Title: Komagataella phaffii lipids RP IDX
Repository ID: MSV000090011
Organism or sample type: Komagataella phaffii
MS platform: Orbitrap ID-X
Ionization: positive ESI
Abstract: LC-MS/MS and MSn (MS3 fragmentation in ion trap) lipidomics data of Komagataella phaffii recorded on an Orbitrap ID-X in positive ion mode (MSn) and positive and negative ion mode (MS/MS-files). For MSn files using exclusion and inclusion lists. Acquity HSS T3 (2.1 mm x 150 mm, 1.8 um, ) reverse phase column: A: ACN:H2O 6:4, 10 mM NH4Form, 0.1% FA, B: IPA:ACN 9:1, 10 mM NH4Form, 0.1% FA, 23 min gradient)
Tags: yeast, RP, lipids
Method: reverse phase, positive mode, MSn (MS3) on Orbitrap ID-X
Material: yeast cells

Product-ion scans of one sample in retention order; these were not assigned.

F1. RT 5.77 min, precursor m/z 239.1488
mz[89.0610] = 100
mz[132.9370] = 30
mz[210.9300] = 10
mz[156.0951] = 10
mz[196.0241] = 10
mz[176.9520] = 7
mz[135.9080] = 7
mz[90.8950] = 7
mz[180.8920] = 7
mz[165.0600] = 6
mz[221.8800] = 6
mz[193.0520] = 5
mz[162.9190] = 5

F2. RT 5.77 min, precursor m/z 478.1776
mz[371.1013] = 100
mz[355.0700] = 52
mz[297.0823] = 47
mz[147.1075] = 17
mz[223.0641] = 16
mz[147.1143] = 12
mz[147.1006] = 11
mz[239.0945] = 10
mz[299.0621] = 10
mz[124.0125] = 6
mz[87.0764] = 6
mz[331.6785] = 6
mz[106.8855] = 5

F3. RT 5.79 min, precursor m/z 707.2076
mz[358.9410] = 100
mz[224.2100] = 80
mz[358.0170] = 75
mz[375.2230] = 67
mz[449.3551] = 51
mz[357.0811] = 51
mz[372.2100] = 50
mz[374.8500] = 48
mz[285.0600] = 46
mz[300.7660] = 43
mz[356.0310] = 42
mz[449.0350] = 41
mz[360.0001] = 38
mz[374.4011] = 38
mz[522.5751] = 35
mz[362.1280] = 35
mz[344.3210] = 35
mz[226.0950] = 35

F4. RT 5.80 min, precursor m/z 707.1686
mz[358.9441] = 100
mz[357.0000] = 63
mz[284.8080] = 47
mz[373.8360] = 45
mz[432.0070] = 40
mz[358.3220] = 39
mz[358.0020] = 39
mz[356.2430] = 32
mz[376.1320] = 29
mz[361.0800] = 29
mz[344.8361] = 28
mz[359.9110] = 27
mz[432.3360] = 24
mz[434.3520] = 22
mz[362.9440] = 22
mz[424.2740] = 21
mz[344.0230] = 20
mz[282.1331] = 19

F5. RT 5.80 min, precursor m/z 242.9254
mz[107.0160] = 100
mz[177.8221] = 39
mz[174.9880] = 28
mz[198.1640] = 24
mz[165.0490] = 18
mz[173.9661] = 18
mz[196.1830] = 17
mz[197.2380] = 12
mz[115.0170] = 11
mz[192.8350] = 10
mz[183.1070] = 9
mz[59.9710] = 8
mz[123.1520] = 8
mz[219.9310] = 7
mz[178.8371] = 7

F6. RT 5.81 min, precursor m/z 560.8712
mz[289.0260] = 100
mz[424.7021] = 17
mz[220.8351] = 16
mz[90.9980] = 14
mz[357.0220] = 7
mz[425.1561] = 6
mz[378.8050] = 6
mz[204.9860] = 5
mz[465.2510] = 4

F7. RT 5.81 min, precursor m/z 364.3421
mz[151.1010] = 100
mz[179.0900] = 66
mz[72.9600] = 47
mz[347.2661] = 32
mz[89.0280] = 30
mz[90.9870] = 24
mz[85.0171] = 18
mz[70.9760] = 15
mz[346.2751] = 12
mz[160.8590] = 10
mz[252.0911] = 10
mz[160.0210] = 10
mz[191.0590] = 8
mz[128.8360] = 8
mz[185.0950] = 8
mz[243.8670] = 7
mz[305.3600] = 7
mz[305.7100] = 7

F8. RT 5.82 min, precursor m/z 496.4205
mz[283.1300] = 100
mz[89.0720] = 37
mz[132.9890] = 35
mz[177.0980] = 29
mz[271.2061] = 24
mz[360.8111] = 15
mz[150.9290] = 13
mz[461.5561] = 12
mz[227.0881] = 10
mz[220.9131] = 9
mz[450.4800] = 9
mz[90.9090] = 7
mz[315.3280] = 7
mz[460.4570] = 7
mz[224.7750] = 7
mz[375.1360] = 6
mz[479.4010] = 5

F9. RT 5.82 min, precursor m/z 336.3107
mz[151.1210] = 100
mz[89.0321] = 31
mz[319.3130] = 17
mz[171.0750] = 12
mz[235.1460] = 9
mz[248.1140] = 6
mz[283.1430] = 6
mz[254.9720] = 5
mz[158.9430] = 4

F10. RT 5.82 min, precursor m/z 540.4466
mz[225.0771] = 100
mz[223.1770] = 93
mz[301.0481] = 72
mz[327.1110] = 70
mz[299.0810] = 67
mz[89.0920] = 35
mz[283.2681] = 32
mz[224.0651] = 31
mz[133.0230] = 30
mz[299.7131] = 27
mz[282.8840] = 20
mz[280.9500] = 19
mz[201.0040] = 19
mz[269.2300] = 19
mz[404.4900] = 15
mz[297.0000] = 15
mz[226.8070] = 11
mz[300.1490] = 10

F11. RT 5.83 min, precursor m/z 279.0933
mz[219.0861] = 100
mz[223.1820] = 87
mz[194.9470] = 59
mz[250.9500] = 57
mz[149.0300] = 56
mz[164.9240] = 24
mz[167.0060] = 24
mz[205.2320] = 18
mz[177.1000] = 14
mz[80.9820] = 13
mz[200.8880] = 12
mz[201.2321] = 8
mz[189.8331] = 8
mz[83.0080] = 8
mz[59.0840] = 6

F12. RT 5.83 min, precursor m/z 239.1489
mz[89.0970] = 100
mz[133.0460] = 46
mz[151.0841] = 14
mz[207.1791] = 13
mz[197.0020] = 12
mz[162.9200] = 12
mz[221.1320] = 6
mz[161.0810] = 6
mz[119.0670] = 5

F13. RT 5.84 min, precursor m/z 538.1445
mz[223.0635] = 100
mz[299.0617] = 46
mz[297.0826] = 31
mz[281.0514] = 30
mz[503.1075] = 6
mz[458.3212] = 5
mz[471.5392] = 5
mz[401.0847] = 5
mz[104.1212] = 4

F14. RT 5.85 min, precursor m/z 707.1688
mz[358.1461] = 100
mz[374.2270] = 84
mz[357.0160] = 83
mz[432.0320] = 79
mz[224.1130] = 60
mz[359.9391] = 58
mz[372.0121] = 48
mz[358.8540] = 42
mz[373.1471] = 40
mz[431.1330] = 39
mz[284.8610] = 39
mz[428.8430] = 32
mz[432.8540] = 30
mz[300.0140] = 29
mz[375.1850] = 26
mz[341.8400] = 26
mz[286.9001] = 24
mz[151.9970] = 22

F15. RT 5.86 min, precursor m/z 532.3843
mz[515.3620] = 100
mz[396.8941] = 36
mz[328.8271] = 24
mz[195.0790] = 11
mz[277.3010] = 11
mz[174.8471] = 10
mz[147.1320] = 8
mz[243.9960] = 8
mz[297.2680] = 8
mz[294.8430] = 7
mz[227.0830] = 7
mz[165.1080] = 7
mz[233.1730] = 6
mz[192.0790] = 6
mz[166.8580] = 6
mz[91.0371] = 6
mz[120.9560] = 5
mz[129.9860] = 4

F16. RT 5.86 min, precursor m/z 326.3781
mz[183.0620] = 100
mz[252.1240] = 68
mz[194.1711] = 47
mz[222.8500] = 33
mz[291.0890] = 29
mz[308.9621] = 27
mz[89.1011] = 26
mz[197.1360] = 25
mz[224.0420] = 25
mz[175.2020] = 24
mz[184.0480] = 22
mz[190.8540] = 18
mz[122.9620] = 17

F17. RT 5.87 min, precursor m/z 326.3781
mz[183.1100] = 100
mz[186.2120] = 95
mz[309.2670] = 60
mz[280.0651] = 30
mz[258.8080] = 14
mz[197.0600] = 14
mz[215.1310] = 12
mz[250.9330] = 12
mz[308.0480] = 9
mz[290.2650] = 9
mz[191.0270] = 8
mz[229.1120] = 7
mz[291.0580] = 7
mz[232.9690] = 6
mz[262.9190] = 6
mz[184.0230] = 4
mz[217.8700] = 4
mz[219.1690] = 4

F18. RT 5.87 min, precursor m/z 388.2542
mz[129.0850] = 100
mz[146.9330] = 50
mz[133.0591] = 38
mz[111.1270] = 23
mz[70.9610] = 23
mz[371.2960] = 21
mz[241.2740] = 16
mz[89.1100] = 13
mz[264.8961] = 7
mz[101.0110] = 5
mz[357.0130] = 5
mz[135.0990] = 5
mz[305.1990] = 5
mz[123.9111] = 4
mz[259.2680] = 3
mz[207.1170] = 3

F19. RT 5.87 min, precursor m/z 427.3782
mz[427.3781] = 100
mz[269.1070] = 31
mz[328.7030] = 24
mz[111.0111] = 22
mz[128.9090] = 17
mz[246.9730] = 11
mz[252.9340] = 9
mz[290.8680] = 7
mz[70.9400] = 6
mz[392.1280] = 6
mz[287.2280] = 6
mz[90.8990] = 6
mz[101.0400] = 5
mz[216.8320] = 5
mz[410.2900] = 5
mz[341.0310] = 4
mz[245.2100] = 4
mz[241.7980] = 4

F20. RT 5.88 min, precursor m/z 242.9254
mz[106.9570] = 100
mz[202.2510] = 28
mz[177.9030] = 25
mz[218.1760] = 20
mz[174.8100] = 16
mz[200.8951] = 15
mz[197.0400] = 13
mz[133.0260] = 10
mz[123.0440] = 10
mz[215.9610] = 9
mz[97.0640] = 8
mz[183.1430] = 8

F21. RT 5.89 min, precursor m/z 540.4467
mz[327.2680] = 100
mz[133.0041] = 36
mz[161.0401] = 14
mz[89.0300] = 13
mz[280.9691] = 12
mz[282.1880] = 11
mz[219.0140] = 11
mz[299.1370] = 10
mz[224.1770] = 10
mz[105.0720] = 9
mz[369.9810] = 9
mz[336.6850] = 9
mz[301.0430] = 8
mz[228.1290] = 8
mz[289.0190] = 7
mz[250.0010] = 7
mz[347.0470] = 7
mz[246.9900] = 7

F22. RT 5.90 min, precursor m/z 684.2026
mz[428.9701] = 100
mz[354.9741] = 36
mz[359.0600] = 32
mz[667.4791] = 21
mz[288.8710] = 20
mz[340.9540] = 20
mz[284.9670] = 19
mz[220.9631] = 17
mz[91.0200] = 13
mz[160.0820] = 12
mz[373.0800] = 10
mz[353.2410] = 10
mz[105.1340] = 10
mz[418.7380] = 9
mz[462.2880] = 8
mz[388.0750] = 7
mz[295.0030] = 7
mz[646.6470] = 7

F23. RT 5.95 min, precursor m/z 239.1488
mz[89.0200] = 100
mz[133.0620] = 46
mz[149.0331] = 11
mz[123.0730] = 7
mz[152.8840] = 7
mz[195.0730] = 6
mz[177.0330] = 6
mz[150.8920] = 5
mz[85.0030] = 4

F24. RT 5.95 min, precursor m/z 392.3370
mz[301.0710] = 100
mz[71.0550] = 95
mz[365.9180] = 74
mz[102.0040] = 67
mz[377.1230] = 63
mz[255.0640] = 57
mz[123.0350] = 40
mz[324.9500] = 31

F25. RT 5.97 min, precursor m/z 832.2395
mz[355.0391] = 100
mz[358.7810] = 24
mz[341.1910] = 20
mz[239.1441] = 17
mz[221.1321] = 17
mz[815.6850] = 16
mz[540.9080] = 15
mz[502.8130] = 14
mz[429.1270] = 13
mz[493.2410] = 12
mz[371.8760] = 11
mz[288.8470] = 10
mz[415.1140] = 9
mz[295.1630] = 8
mz[354.0010] = 8
mz[485.2280] = 8
mz[299.1370] = 6
mz[227.2810] = 5

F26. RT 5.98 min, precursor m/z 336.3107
mz[151.0690] = 100
mz[122.0410] = 7
mz[158.9050] = 7
mz[95.0230] = 7
mz[107.0050] = 4

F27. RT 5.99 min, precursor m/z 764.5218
mz[628.8370] = 100
mz[696.7950] = 35
mz[560.8571] = 35
mz[492.8290] = 25
mz[424.8621] = 19
mz[288.8590] = 12
mz[729.1801] = 12
mz[493.1350] = 12
mz[718.6981] = 10
mz[696.1010] = 7
mz[628.1220] = 7
mz[690.7460] = 7
mz[631.7690] = 6
mz[598.6161] = 6
mz[718.2890] = 6
mz[659.5790] = 5
mz[746.2211] = 5
mz[743.0740] = 5

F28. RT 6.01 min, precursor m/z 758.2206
mz[281.0131] = 100
mz[503.1591] = 99
mz[429.0981] = 29
mz[265.0670] = 21
mz[711.9510] = 20
mz[690.6810] = 19
mz[340.9351] = 18
mz[414.9760] = 16
mz[355.0911] = 14
mz[621.8101] = 14
mz[622.8080] = 11
mz[298.9281] = 10
mz[326.9210] = 9
mz[248.9721] = 9
mz[358.9431] = 6
mz[489.0680] = 6
mz[362.7860] = 6
mz[324.9060] = 5

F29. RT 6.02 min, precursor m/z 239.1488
mz[89.0751] = 100
mz[133.1030] = 65
mz[92.9110] = 11
mz[121.0501] = 9
mz[177.0570] = 9
mz[95.0510] = 7
mz[105.1160] = 6
mz[197.2160] = 5
mz[86.9720] = 4

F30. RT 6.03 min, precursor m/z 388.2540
mz[147.0070] = 100
mz[129.0270] = 97
mz[111.1310] = 93
mz[371.0010] = 61
mz[371.3051] = 54
mz[133.0381] = 45
mz[177.1130] = 21
mz[89.0650] = 19
mz[101.0400] = 16
mz[90.1061] = 11
mz[267.0550] = 9
mz[320.7480] = 9
mz[327.2760] = 8
mz[68.9970] = 8
mz[73.1060] = 7
mz[97.0130] = 6
mz[309.1150] = 6

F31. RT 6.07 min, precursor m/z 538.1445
mz[223.0635] = 100
mz[281.0513] = 32
mz[299.0617] = 31
mz[503.1083] = 21
mz[521.1169] = 19
mz[297.0821] = 16
mz[147.1093] = 13
mz[147.1159] = 7
mz[147.1026] = 6
mz[472.8330] = 5
mz[147.1225] = 5
mz[217.2408] = 5
mz[482.1743] = 5
mz[364.7547] = 4
mz[186.2097] = 4
mz[370.6555] = 4
mz[92.9448] = 4

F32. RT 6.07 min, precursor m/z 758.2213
mz[281.0080] = 100
mz[503.0190] = 45
mz[429.1230] = 34
mz[341.0690] = 22
mz[415.0660] = 16
mz[326.9531] = 11
mz[711.7910] = 11
mz[265.0360] = 10
mz[690.8000] = 9
mz[621.8930] = 8
mz[735.1520] = 7
mz[249.1721] = 5
mz[689.8870] = 5
mz[694.7940] = 4
mz[363.0170] = 4
mz[683.3021] = 4
mz[741.5760] = 3
mz[714.0770] = 3

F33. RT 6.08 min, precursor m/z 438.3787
mz[239.1080] = 100
mz[88.9590] = 33
mz[133.0520] = 30
mz[151.1290] = 8
mz[177.0341] = 6
mz[164.8720] = 5
mz[421.2500] = 5
mz[122.9661] = 4
mz[146.1360] = 4
mz[240.1200] = 4
mz[175.7960] = 4

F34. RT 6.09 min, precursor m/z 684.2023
mz[429.1420] = 100
mz[91.1290] = 17
mz[429.7190] = 17
mz[220.8961] = 16
mz[548.9440] = 16
mz[341.1670] = 14
mz[224.9100] = 14
mz[299.3740] = 10
mz[284.8110] = 10
mz[354.9710] = 10
mz[480.7370] = 8
mz[355.6810] = 7
mz[530.8530] = 7
mz[281.0250] = 7
mz[359.1630] = 7
mz[295.2420] = 7
mz[571.1910] = 6
mz[227.0340] = 6

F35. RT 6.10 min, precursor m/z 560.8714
mz[288.9218] = 100
mz[147.0993] = 48
mz[147.1127] = 41
mz[147.1063] = 33
mz[147.1198] = 31
mz[424.8950] = 24
mz[356.9099] = 24
mz[268.0085] = 22
mz[404.4979] = 18
mz[408.8771] = 17
mz[487.0310] = 17
mz[87.0200] = 16
mz[397.4349] = 16
mz[272.1483] = 16
mz[118.8997] = 15
mz[107.9703] = 14

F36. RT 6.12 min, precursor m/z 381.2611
mz[364.3220] = 100
mz[278.9940] = 86
mz[196.0760] = 62
mz[352.9840] = 52

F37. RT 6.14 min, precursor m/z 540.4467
mz[225.0190] = 100
mz[223.1610] = 87
mz[301.0710] = 74
mz[299.0890] = 62
mz[327.1710] = 49
mz[282.9700] = 42
mz[224.0080] = 41
mz[133.0200] = 37
mz[315.1030] = 36
mz[88.9300] = 34
mz[281.0320] = 17
mz[505.1250] = 16
mz[465.7020] = 16
mz[523.1140] = 14
mz[523.5700] = 13
mz[298.6761] = 12
mz[403.1770] = 11
mz[284.8270] = 10

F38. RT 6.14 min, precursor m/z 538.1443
mz[223.0633] = 100
mz[281.0509] = 29
mz[503.1069] = 27
mz[299.0618] = 23
mz[297.0822] = 23
mz[521.1168] = 10
mz[145.0550] = 4
mz[200.9556] = 3
mz[95.8967] = 3

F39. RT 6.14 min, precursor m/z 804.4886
mz[787.4951] = 100
mz[668.8190] = 34
mz[600.7170] = 27
mz[736.8540] = 24
mz[758.4590] = 18
mz[736.5500] = 15
mz[753.8970] = 8
mz[532.8290] = 8
mz[465.3040] = 7
mz[474.8371] = 6
mz[788.1301] = 6
mz[786.4880] = 6
mz[329.7060] = 6
mz[765.5220] = 5
mz[659.4760] = 5
mz[295.0830] = 5
mz[596.1290] = 4
mz[313.0940] = 4

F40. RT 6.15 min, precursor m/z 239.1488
mz[133.0640] = 100
mz[89.0720] = 81
mz[72.9621] = 19
mz[119.0640] = 12
mz[116.8560] = 8
mz[193.0700] = 8
mz[130.0590] = 8
mz[123.0750] = 7
mz[140.1470] = 7
mz[62.8860] = 5

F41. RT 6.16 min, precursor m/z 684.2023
mz[428.9391] = 100
mz[359.0330] = 90
mz[341.2791] = 48
mz[355.1530] = 47
mz[429.8130] = 22
mz[284.9800] = 20
mz[221.1421] = 17
mz[222.9510] = 16
mz[288.9991] = 16
mz[343.0280] = 16
mz[299.2921] = 16
mz[432.1440] = 13
mz[355.6680] = 12
mz[488.9880] = 12
mz[423.0780] = 11
mz[239.0100] = 11
mz[429.3090] = 11
mz[570.6340] = 11

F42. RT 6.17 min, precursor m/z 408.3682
mz[195.1401] = 100
mz[223.1000] = 24
mz[89.0930] = 22
mz[265.9561] = 20
mz[254.7600] = 20
mz[391.1540] = 18
mz[107.1170] = 13
mz[339.8090] = 12
mz[345.1570] = 10
mz[282.9530] = 10
mz[209.1110] = 9
mz[272.8750] = 9
mz[357.7031] = 9
mz[183.1520] = 8
mz[131.0560] = 8
mz[388.8040] = 7
mz[197.7870] = 7
mz[154.9920] = 7

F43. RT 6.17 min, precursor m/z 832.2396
mz[355.0570] = 100
mz[221.0820] = 25
mz[299.0550] = 23
mz[414.9100] = 22
mz[832.2440] = 19
mz[285.2180] = 17
mz[284.8280] = 15
mz[166.8921] = 13
mz[415.2811] = 12
mz[407.7340] = 11
mz[492.6650] = 11
mz[133.0340] = 10
mz[121.0940] = 10
mz[358.7410] = 9
mz[341.1740] = 8
mz[316.6971] = 7
mz[581.8871] = 7
mz[411.0970] = 6

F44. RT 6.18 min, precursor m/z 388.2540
mz[129.1040] = 100
mz[371.2120] = 69
mz[110.9871] = 46
mz[147.0460] = 44
mz[89.0550] = 12
mz[241.1480] = 8
mz[288.2690] = 6
mz[81.0010] = 6
mz[92.9320] = 5
mz[258.9830] = 5

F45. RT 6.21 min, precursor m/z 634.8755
mz[226.9490] = 100
mz[363.0170] = 25
mz[159.0210] = 10
mz[201.2460] = 9
mz[582.5601] = 8
mz[90.9720] = 7
mz[618.2100] = 7
mz[294.8100] = 6
mz[243.8820] = 6
mz[482.8900] = 5
mz[236.0980] = 5
mz[295.1470] = 4

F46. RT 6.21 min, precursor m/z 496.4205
mz[283.2040] = 100
mz[132.9890] = 43
mz[88.9560] = 28
mz[177.0961] = 23
mz[375.1830] = 16
mz[479.2940] = 15
mz[221.1761] = 11
mz[326.3400] = 9
mz[98.9110] = 7
mz[383.9290] = 5
mz[224.0490] = 5
mz[292.9400] = 5
mz[437.0710] = 5
mz[407.0220] = 3

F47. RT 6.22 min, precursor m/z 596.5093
mz[579.4811] = 100
mz[133.0720] = 48
mz[89.0700] = 34
mz[265.1470] = 21
mz[304.1320] = 20
mz[322.8080] = 15
mz[341.2010] = 14
mz[199.1390] = 14
mz[328.3290] = 14
mz[135.1740] = 13
mz[327.1830] = 13
mz[177.1100] = 13
mz[414.7290] = 13
mz[205.0000] = 10
mz[392.8480] = 9
mz[138.0950] = 8
mz[220.8760] = 7
mz[281.0950] = 7

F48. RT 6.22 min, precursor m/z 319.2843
mz[89.0900] = 100
mz[259.9341] = 48
mz[151.0500] = 47
mz[107.0100] = 32
mz[185.1040] = 31
mz[182.9450] = 26
mz[301.2650] = 25
mz[277.2831] = 22
mz[296.7700] = 18
mz[125.0881] = 15
mz[249.0490] = 14
mz[97.0080] = 13
mz[259.0961] = 13
mz[216.7760] = 12
mz[91.1001] = 10

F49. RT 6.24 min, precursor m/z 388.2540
mz[129.0681] = 100
mz[371.1680] = 48
mz[147.0230] = 28
mz[372.0201] = 20
mz[101.1340] = 15
mz[132.9790] = 14
mz[89.1080] = 12
mz[371.6670] = 8
mz[224.9541] = 6
mz[177.0310] = 5
mz[164.9940] = 4
mz[70.9970] = 4

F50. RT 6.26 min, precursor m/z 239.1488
mz[239.1490] = 100
mz[89.0281] = 51
mz[151.1011] = 12
mz[133.0970] = 12
mz[165.2120] = 8
mz[174.0490] = 8
mz[110.8570] = 6
mz[93.9990] = 5
mz[56.9591] = 5
mz[134.8981] = 5
mz[195.1760] = 4
mz[117.0650] = 4
mz[119.1101] = 4
mz[181.0411] = 4
mz[129.9580] = 4
mz[95.0421] = 3

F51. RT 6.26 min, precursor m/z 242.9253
mz[174.9041] = 100
mz[106.9530] = 25
mz[182.9091] = 11
mz[226.0581] = 7
mz[225.1021] = 6
mz[201.9100] = 5
mz[201.1231] = 4
mz[215.0410] = 4
mz[197.1421] = 4

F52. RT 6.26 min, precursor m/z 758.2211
mz[281.0350] = 100
mz[340.9211] = 54
mz[429.0750] = 42
mz[503.0780] = 29
mz[689.8400] = 26
mz[415.0251] = 23
mz[362.7490] = 14
mz[503.4300] = 13
mz[690.9211] = 11
mz[326.9561] = 9
mz[712.6820] = 9
mz[621.9240] = 9
mz[498.7370] = 9
mz[445.1770] = 9
mz[354.9730] = 7
mz[553.8961] = 7
mz[711.5330] = 6
mz[341.3081] = 5

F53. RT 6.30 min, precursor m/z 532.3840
mz[515.4661] = 100
mz[133.1350] = 64
mz[89.0960] = 50
mz[418.6830] = 30
mz[464.6641] = 29
mz[403.4700] = 22
mz[515.9811] = 20
mz[321.1141] = 20
mz[453.4550] = 19
mz[208.9430] = 17
mz[403.1241] = 17
mz[260.8990] = 17
mz[396.8140] = 14
mz[285.0060] = 13
mz[458.5460] = 13
mz[107.9190] = 12
mz[233.1870] = 11
mz[328.8460] = 10

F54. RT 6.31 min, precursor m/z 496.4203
mz[283.1650] = 100
mz[177.0261] = 27
mz[89.0240] = 27
mz[239.0911] = 23
mz[133.1470] = 18
mz[479.4700] = 15
mz[271.1271] = 15
mz[301.0730] = 14
mz[342.9960] = 10
mz[292.7581] = 8
mz[455.3460] = 7
mz[453.7350] = 7
mz[225.0140] = 7
mz[282.7630] = 4

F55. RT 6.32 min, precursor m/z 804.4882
mz[787.5780] = 100
mz[736.7421] = 90
mz[683.3420] = 30
mz[668.8330] = 30
mz[758.2140] = 20
mz[758.8290] = 18
mz[532.8580] = 16
mz[419.1400] = 16
mz[655.4290] = 12
mz[266.9471] = 11
mz[683.7531] = 11
mz[787.0330] = 11
mz[743.6390] = 10
mz[702.7180] = 10
mz[583.6410] = 9
mz[547.2790] = 9
mz[520.8091] = 8
mz[761.1520] = 8

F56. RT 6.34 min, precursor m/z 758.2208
mz[299.2640] = 100
mz[415.1611] = 47
mz[503.1160] = 46
mz[503.4440] = 39
mz[355.0200] = 36
mz[358.9850] = 27
mz[429.3000] = 27
mz[280.9901] = 23
mz[327.0821] = 23
mz[167.0170] = 23
mz[294.8360] = 19
mz[239.0741] = 17
mz[417.9370] = 16
mz[562.8030] = 13
mz[344.4090] = 13
mz[344.8421] = 12
mz[550.7350] = 10
mz[224.8200] = 9

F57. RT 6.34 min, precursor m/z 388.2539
mz[129.0340] = 100
mz[146.9330] = 40
mz[111.0200] = 36
mz[371.0950] = 24
mz[101.0040] = 24
mz[259.2211] = 23
mz[133.1761] = 20
mz[177.0801] = 18
mz[353.1360] = 17
mz[223.1180] = 10
mz[371.4370] = 9
mz[369.8030] = 9
mz[241.1310] = 9
mz[251.0231] = 8
mz[82.9410] = 7
mz[145.9780] = 6
mz[238.9710] = 5
mz[143.1740] = 4

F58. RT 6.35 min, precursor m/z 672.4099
mz[655.4330] = 100
mz[88.9700] = 88
mz[373.1520] = 84
mz[225.1930] = 69
mz[133.1360] = 66
mz[400.8450] = 41
mz[158.9950] = 38
mz[269.2891] = 36
mz[105.0600] = 36
mz[357.0351] = 33
mz[296.9491] = 32
mz[267.1021] = 32
mz[469.6810] = 30
mz[332.7350] = 29
mz[175.0861] = 28
mz[415.2970] = 27
mz[551.2540] = 27
mz[248.7880] = 27

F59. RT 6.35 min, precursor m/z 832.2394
mz[355.1070] = 100
mz[358.9011] = 30
mz[221.1550] = 22
mz[428.7440] = 20
mz[414.7950] = 19
mz[399.0491] = 18
mz[298.7801] = 17
mz[281.2510] = 16
mz[503.1300] = 13
mz[498.6821] = 13
mz[402.2810] = 13
mz[341.0970] = 10
mz[148.9140] = 10
mz[131.0250] = 9
mz[375.2720] = 9
mz[359.2830] = 9
mz[358.2010] = 8
mz[225.1581] = 7

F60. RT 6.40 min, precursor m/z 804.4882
mz[787.5460] = 100
mz[736.8760] = 38
mz[600.6610] = 32
mz[683.5350] = 31
mz[668.7661] = 25
mz[746.3961] = 14
mz[532.4481] = 14
mz[601.2150] = 14
mz[736.3890] = 13
mz[661.4031] = 12
mz[787.1931] = 12
mz[357.1800] = 11
mz[788.1000] = 11
mz[758.4290] = 11
mz[678.9900] = 10
mz[701.6010] = 8
mz[547.3490] = 8
mz[576.7211] = 8
